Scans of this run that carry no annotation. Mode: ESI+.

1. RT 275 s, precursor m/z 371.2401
<pre>
79.054(52)
134.100(59)
135.114(75)
136.118(64)
139.081(59)
159.112(68)
167.105(55)
173.932(50)
177.129(66)
201.161(55)
215.128(61)
227.128(55)
237.148(239)
240.157(86)
243.940(46)
248.026(48)
249.144(89)
250.986(68)
274.980(80)
285.183(46)
297.024(52)
329.193(46)
336.244(46)
337.255(75)
340.000(55)
369.175(112)
369.200(143)
371.242(999)
</pre>

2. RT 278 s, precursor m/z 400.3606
<pre>
177.979(19)
367.014(21)
398.342(440)
400.357(999)
</pre>

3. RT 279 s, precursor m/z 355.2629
<pre>
83.049(50)
93.072(112)
105.033(65)
107.084(81)
120.082(56)
124.070(52)
147.085(52)
147.120(100)
153.089(104)
153.130(52)
159.123(104)
164.148(62)
170.003(71)
171.116(52)
180.204(73)
185.130(104)
187.146(54)
199.146(54)
206.055(52)
211.143(79)
213.169(94)
243.009(58)
259.166(58)
261.964(73)
287.154(56)
319.232(75)
339.224(60)
355.261(999)
</pre>

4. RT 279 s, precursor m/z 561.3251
<pre>
89.060(133)
102.071(99)
124.077(83)
126.096(66)
161.132(71)
186.982(64)
208.088(78)
233.167(66)
238.082(83)
243.149(69)
252.912(85)
293.059(64)
293.990(92)
309.133(64)
356.278(102)
373.270(69)
387.105(88)
400.239(107)
434.155(66)
462.303(97)
463.002(66)
465.254(97)
481.335(64)
513.115(76)
552.144(69)
558.229(78)
558.425(85)
561.325(999)
</pre>

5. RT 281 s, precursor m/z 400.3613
<pre>
96.080(8)
105.072(16)
107.088(12)
109.100(10)
115.960(8)
119.087(8)
135.117(20)
142.026(20)
143.999(8)
148.123(10)
159.118(11)
173.097(9)
219.143(10)
256.211(9)
277.059(9)
284.935(11)
318.213(9)
337.985(11)
339.165(11)
340.200(9)
348.111(9)
351.415(10)
354.858(12)
358.261(9)
365.293(10)
387.102(8)
398.343(110)
400.357(999)
</pre>

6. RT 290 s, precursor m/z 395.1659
<pre>
95.087(341)
101.091(198)
104.928(246)
113.059(206)
134.105(166)
171.127(159)
176.066(182)
187.023(174)
207.068(166)
227.205(182)
233.077(365)
251.071(190)
256.048(278)
260.122(222)
275.126(357)
277.213(166)
313.169(151)
320.306(159)
335.142(238)
335.178(309)
336.153(159)
353.088(151)
379.286(182)
390.993(166)
391.194(270)
392.052(222)
393.165(380)
395.161(999)
</pre>

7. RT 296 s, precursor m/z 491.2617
<pre>
268.142(55)
319.137(42)
395.237(49)
489.266(999)
491.262(443)
</pre>

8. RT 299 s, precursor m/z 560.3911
<pre>
89.060(46)
133.085(71)
171.138(999)
172.141(133)
541.359(209)
542.362(49)
558.385(416)
</pre>

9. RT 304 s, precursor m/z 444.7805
<pre>
89.062(79)
127.111(130)
133.090(72)
144.079(45)
171.139(999)
172.144(56)
199.133(47)
215.165(41)
221.138(44)
436.259(59)
</pre>

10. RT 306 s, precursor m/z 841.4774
<pre>
126.127(68)
133.099(83)
162.131(70)
171.134(78)
177.128(68)
185.194(70)
199.131(68)
200.117(75)
323.141(81)
326.121(91)
341.142(75)
423.170(112)
453.196(130)
455.239(91)
612.205(73)
613.340(78)
619.359(86)
621.850(75)
666.464(78)
675.365(94)
693.820(78)
761.395(86)
803.286(78)
824.558(112)
837.530(88)
838.524(161)
839.460(169)
841.474(999)
</pre>

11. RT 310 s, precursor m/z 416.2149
<pre>
119.085(999)
120.089(115)
135.081(167)
</pre>

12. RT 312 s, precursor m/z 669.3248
<pre>
86.098(56)
102.068(62)
133.101(58)
171.136(109)
177.107(60)
197.149(68)
207.053(58)
221.138(84)
230.958(78)
343.095(51)
357.148(999)
358.147(155)
359.143(124)
375.170(72)
412.660(62)
415.263(84)
447.183(60)
495.317(51)
514.804(60)
539.046(51)
586.352(70)
604.430(60)
606.246(54)
609.285(51)
648.423(54)
666.252(68)
666.370(80)
667.296(84)
</pre>

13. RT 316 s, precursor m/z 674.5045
<pre>
86.105(127)
99.079(168)
107.084(122)
117.087(347)
133.103(143)
141.067(143)
143.083(122)
200.153(133)
245.029(127)
258.196(122)
291.217(184)
323.255(138)
335.132(153)
357.136(214)
358.150(392)
359.149(438)
359.891(138)
367.192(138)
376.161(204)
405.159(168)
411.190(127)
432.264(178)
495.253(199)
639.354(138)
657.462(423)
658.514(168)
669.382(138)
674.500(999)
</pre>

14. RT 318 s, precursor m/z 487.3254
<pre>
93.069(65)
112.087(63)
113.096(70)
133.102(72)
175.150(169)
176.980(61)
184.111(70)
248.170(63)
273.009(70)
291.195(67)
353.237(78)
401.163(85)
402.258(67)
404.164(74)
413.253(115)
419.172(74)
420.179(96)
423.183(70)
426.167(82)
437.180(76)
438.216(76)
442.193(78)
445.272(109)
448.212(72)
468.362(61)
484.263(111)
485.307(137)
487.325(999)
</pre>

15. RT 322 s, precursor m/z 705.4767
<pre>
221.157(50)
249.185(48)
357.279(999)
358.284(300)
359.287(51)
375.289(118)
</pre>

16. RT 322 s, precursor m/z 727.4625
<pre>
133.087(42)
357.277(50)
413.270(65)
415.281(999)
416.286(324)
417.291(45)
423.170(40)
433.296(245)
434.298(53)
724.315(62)
</pre>

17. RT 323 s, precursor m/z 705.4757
<pre>
81.068(42)
133.100(42)
135.114(45)
147.119(50)
175.148(62)
215.181(75)
221.151(56)
243.209(67)
247.169(42)
261.183(54)
275.203(42)
321.255(42)
337.250(76)
339.267(77)
355.261(328)
356.266(79)
357.279(999)
358.282(284)
359.286(51)
373.274(223)
374.273(65)
375.292(107)
703.419(41)
</pre>

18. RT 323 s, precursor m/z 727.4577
<pre>
215.178(45)
357.289(55)
413.264(980)
414.270(263)
415.282(999)
416.286(279)
417.285(54)
433.291(227)
434.295(63)
666.314(41)
667.309(42)
724.323(42)
725.336(174)
725.755(41)
</pre>

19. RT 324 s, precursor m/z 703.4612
<pre>
147.114(61)
171.117(64)
175.150(52)
185.133(66)
199.144(63)
201.161(52)
212.150(60)
213.162(89)
221.153(50)
227.177(59)
247.169(92)
261.183(52)
269.214(49)
301.222(55)
313.210(50)
319.252(63)
337.250(322)
338.258(100)
339.262(68)
355.263(882)
356.263(243)
357.279(638)
358.280(219)
373.217(49)
373.274(999)
374.280(270)
375.287(88)
700.324(55)
</pre>

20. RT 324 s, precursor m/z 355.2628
<pre>
81.071(157)
109.099(152)
133.105(174)
157.103(103)
159.117(119)
169.119(106)
173.135(160)
175.146(198)
185.131(133)
187.152(155)
197.137(171)
213.164(117)
225.162(198)
229.162(152)
239.180(144)
241.166(152)
247.171(122)
285.215(179)
293.173(125)
313.184(375)
314.184(103)
322.218(136)
331.191(977)
332.198(160)
335.677(114)
337.255(266)
338.262(103)
355.261(999)
</pre>

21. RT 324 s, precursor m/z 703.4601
<pre>
107.084(46)
128.067(40)
159.115(43)
161.133(52)
225.163(152)
259.176(53)
285.184(101)
285.215(55)
335.188(56)
337.253(249)
345.209(71)
346.214(84)
355.261(999)
356.269(189)
357.274(61)
357.305(40)
371.161(76)
373.273(730)
374.277(199)
393.217(40)
405.221(76)
423.179(57)
583.299(52)
643.334(42)
645.303(76)
646.324(55)
701.401(47)
</pre>

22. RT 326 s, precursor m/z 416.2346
<pre>
79.052(61)
81.069(89)
119.083(132)
133.059(54)
133.100(120)
161.134(74)
175.149(999)
176.108(50)
176.156(102)
185.026(41)
235.183(41)
357.142(43)
397.312(57)
416.235(242)
</pre>

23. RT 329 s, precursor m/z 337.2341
<pre>
79.054(59)
165.097(56)
176.021(50)
177.130(28)
189.127(45)
209.105(53)
221.163(34)
223.143(148)
234.157(48)
237.113(28)
255.105(31)
263.197(51)
269.204(30)
308.124(50)
308.898(33)
329.055(33)
335.175(30)
335.218(26)
337.232(999)
</pre>

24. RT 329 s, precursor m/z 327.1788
<pre>
80.056(71)
81.059(62)
81.071(46)
91.055(116)
92.060(43)
107.084(98)
121.101(57)
125.101(57)
132.095(50)
133.096(50)
149.132(55)
153.002(48)
159.013(48)
173.008(57)
175.101(41)
185.026(62)
186.027(68)
189.161(55)
207.150(46)
234.072(75)
261.115(46)
265.090(55)
266.141(48)
273.125(100)
273.186(43)
276.204(52)
307.229(57)
327.179(999)
</pre>

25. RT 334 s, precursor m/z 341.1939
<pre>
163.115(17)
170.032(28)
171.014(25)
177.091(39)
177.162(28)
184.085(21)
221.154(34)
223.159(17)
228.971(28)
247.250(25)
264.193(18)
283.191(25)
285.180(28)
297.243(22)
299.198(22)
324.057(22)
330.203(23)
333.161(17)
336.011(31)
339.148(17)
339.250(149)
341.193(999)
</pre>

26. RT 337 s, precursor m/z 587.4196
<pre>
89.059(48)
133.085(42)
199.169(999)
200.173(133)
569.389(212)
570.393(62)
587.419(177)
</pre>

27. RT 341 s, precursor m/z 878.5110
<pre>
143.085(42)
197.131(43)
199.170(65)
201.093(43)
608.267(42)
778.583(46)
781.530(999)
782.448(42)
782.534(493)
783.543(133)
784.552(46)
803.574(54)
</pre>

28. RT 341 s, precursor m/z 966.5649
<pre>
133.086(63)
219.125(53)
371.167(55)
620.318(51)
638.322(41)
644.005(45)
865.640(66)
869.582(999)
870.587(520)
871.604(139)
874.163(43)
891.616(59)
949.552(72)
</pre>

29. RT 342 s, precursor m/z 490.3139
<pre>
89.059(164)
153.120(106)
157.054(109)
177.117(136)
209.190(115)
213.222(106)
231.036(109)
245.980(109)
293.214(133)
295.232(130)
297.110(106)
302.730(106)
339.927(112)
341.722(124)
353.226(148)
395.222(154)
401.169(388)
419.176(999)
437.190(327)
438.193(212)
442.193(288)
444.316(166)
446.790(194)
447.173(182)
460.205(173)
465.018(118)
488.287(118)
488.329(212)
</pre>

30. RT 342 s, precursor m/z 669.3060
<pre>
109.106(37)
117.088(36)
119.088(41)
133.084(72)
171.120(42)
174.797(45)
177.116(59)
227.180(125)
228.182(55)
287.199(57)
309.178(41)
341.215(58)
345.210(55)
359.222(40)
371.167(41)
489.244(42)
547.290(53)
549.268(118)
565.264(37)
607.323(43)
609.292(269)
610.290(76)
619.912(57)
622.387(162)
622.889(110)
623.388(42)
667.330(290)
669.311(999)
</pre>

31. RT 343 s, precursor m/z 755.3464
<pre>
117.088(94)
119.087(102)
199.145(135)
224.156(86)
253.193(106)
265.154(119)
313.214(154)
365.239(88)
393.234(92)
476.030(74)
513.762(74)
515.251(160)
534.346(80)
575.298(119)
633.314(117)
635.310(106)
671.483(139)
672.522(113)
672.648(76)
693.366(201)
695.334(280)
696.339(90)
708.991(78)
710.451(92)
751.389(422)
752.402(424)
753.361(979)
755.352(999)
</pre>

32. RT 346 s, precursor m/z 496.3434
<pre>
86.095(55)
91.077(68)
119.084(60)
133.089(66)
155.005(88)
171.131(66)
183.107(60)
184.071(999)
185.080(143)
186.083(64)
191.176(66)
199.170(97)
219.165(77)
236.995(71)
288.147(64)
293.272(66)
311.669(66)
327.204(66)
373.227(75)
377.230(141)
380.907(77)
416.307(95)
433.199(172)
437.246(71)
438.267(64)
446.287(507)
446.783(245)
496.341(465)
</pre>

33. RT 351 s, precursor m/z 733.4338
<pre>
89.061(80)
118.079(43)
123.120(41)
129.069(41)
133.083(102)
145.101(52)
171.136(131)
211.953(39)
253.198(152)
281.240(68)
313.223(133)
314.220(44)
320.178(48)
371.163(40)
373.237(150)
431.269(49)
433.261(49)
545.326(45)
611.339(44)
649.447(86)
650.445(51)
650.478(40)
673.352(83)
674.340(71)
719.429(45)
730.535(49)
731.522(169)
733.441(999)
</pre>

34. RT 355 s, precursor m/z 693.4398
<pre>
87.046(38)
89.058(103)
133.087(102)
143.083(48)
143.119(48)
281.246(38)
455.271(83)
469.290(38)
507.285(59)
510.354(56)
515.289(57)
575.307(68)
576.335(44)
600.469(82)
602.323(40)
615.415(39)
635.341(51)
637.335(43)
641.935(45)
642.422(63)
644.403(72)
644.916(61)
650.921(43)
689.438(71)
689.474(65)
690.443(80)
691.465(97)
693.442(999)
</pre>

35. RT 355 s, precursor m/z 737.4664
<pre>
87.045(112)
89.058(55)
121.063(55)
133.088(157)
161.094(64)
169.075(51)
190.118(70)
218.038(55)
291.216(53)
385.182(110)
393.263(76)
463.249(93)
516.159(51)
533.297(62)
561.323(57)
644.494(172)
659.382(55)
688.425(64)
688.925(79)
725.502(53)
733.475(195)
734.402(64)
734.484(208)
734.793(76)
735.373(81)
735.445(163)
735.496(187)
737.460(999)
</pre>

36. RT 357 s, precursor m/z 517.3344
<pre>
133.088(146)
143.969(69)
147.117(96)
149.086(69)
163.150(77)
207.079(71)
213.183(117)
275.207(109)
366.208(84)
383.258(77)
395.730(77)
431.159(86)
441.280(100)
449.158(111)
457.299(77)
458.308(90)
466.326(418)
466.846(88)
468.301(809)
468.799(276)
469.306(105)
469.800(102)
472.188(90)
479.310(71)
514.338(84)
515.314(123)
515.344(224)
517.337(999)
</pre>

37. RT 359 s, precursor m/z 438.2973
<pre>
85.029(714)
107.087(945)
129.053(410)
131.101(500)
135.116(856)
143.088(428)
149.132(589)
159.119(428)
161.135(838)
170.165(607)
170.915(589)
176.133(589)
191.180(410)
192.105(464)
247.168(999)
249.179(410)
261.205(642)
266.284(803)
284.304(428)
317.203(518)
330.148(500)
343.260(999)
375.247(553)
377.232(660)
378.236(571)
381.268(518)
416.182(571)
433.190(856)
</pre>

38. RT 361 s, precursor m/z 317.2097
<pre>
85.063(46)
86.059(42)
105.025(44)
107.081(48)
153.158(44)
181.115(44)
212.160(44)
213.235(46)
254.247(510)
255.242(40)
274.283(38)
279.147(68)
279.229(34)
300.062(42)
300.296(72)
311.358(40)
317.207(999)
</pre>

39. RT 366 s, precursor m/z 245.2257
<pre>
91.054(184)
119.090(58)
121.104(163)
124.088(63)
133.098(150)
148.083(58)
161.127(74)
163.147(152)
164.151(100)
175.147(150)
176.151(121)
245.225(999)
</pre>

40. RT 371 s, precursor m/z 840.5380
<pre>
227.200(31)
228.203(23)
639.359(25)
836.588(26)
837.502(78)
837.583(13)
838.003(59)
838.505(41)
839.007(17)
840.538(999)
</pre>

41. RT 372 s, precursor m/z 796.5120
<pre>
133.086(15)
227.200(30)
228.205(16)
595.331(27)
792.560(18)
793.477(68)
793.977(66)
794.483(29)
796.513(999)
</pre>

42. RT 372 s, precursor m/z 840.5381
<pre>
227.200(31)
228.204(23)
639.356(20)
836.588(27)
837.506(34)
838.006(26)
838.506(13)
840.539(999)
</pre>

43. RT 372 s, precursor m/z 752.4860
<pre>
227.201(17)
228.204(22)
551.302(38)
749.450(28)
749.953(29)
750.454(17)
752.486(999)
</pre>

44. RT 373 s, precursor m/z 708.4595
<pre>
507.276(25)
705.424(15)
708.459(999)
</pre>

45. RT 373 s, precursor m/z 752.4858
<pre>
133.086(15)
227.198(17)
228.205(17)
551.308(27)
749.449(15)
752.486(999)
</pre>

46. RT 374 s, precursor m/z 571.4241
<pre>
133.086(48)
227.201(999)
228.204(158)
553.395(135)
554.397(42)
571.425(90)
</pre>

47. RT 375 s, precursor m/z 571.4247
<pre>
133.086(42)
227.201(999)
228.204(160)
553.395(219)
554.398(64)
571.425(132)
</pre>

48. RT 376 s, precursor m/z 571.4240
<pre>
89.060(40)
133.085(46)
227.201(999)
228.204(166)
553.394(157)
554.399(49)
571.425(93)
</pre>

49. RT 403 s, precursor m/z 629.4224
<pre>
133.087(92)
161.102(35)
171.063(30)
177.111(57)
193.122(31)
199.172(33)
226.129(42)
227.206(57)
237.727(46)
255.228(61)
262.133(31)
328.182(31)
436.784(32)
505.310(36)
525.283(32)
549.267(33)
557.309(35)
569.346(45)
583.336(39)
602.908(42)
612.911(32)
619.360(36)
625.875(59)
626.405(72)
627.381(65)
627.421(34)
627.492(31)
629.420(999)
</pre>

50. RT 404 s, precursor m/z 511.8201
<pre>
89.060(114)
133.082(60)
144.077(44)
227.203(63)
255.231(999)
256.235(123)
500.835(46)
509.336(74)
511.820(805)
</pre>

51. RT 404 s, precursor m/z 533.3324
<pre>
85.102(30)
89.059(31)
133.088(62)
166.089(32)
177.114(38)
227.202(90)
232.128(32)
255.230(643)
256.234(173)
293.200(31)
299.261(29)
316.193(28)
333.100(29)
387.315(63)
417.239(29)
522.322(32)
522.368(28)
522.853(68)
530.297(38)
530.854(59)
531.297(27)
531.383(278)
533.330(999)
</pre>

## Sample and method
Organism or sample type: Homo sapiens
Instrument: maXis
Study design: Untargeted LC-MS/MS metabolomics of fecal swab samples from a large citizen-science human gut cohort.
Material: feces
Extract: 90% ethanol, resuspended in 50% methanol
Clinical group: healthy
Study: AmericanGut3K dataset
MassIVE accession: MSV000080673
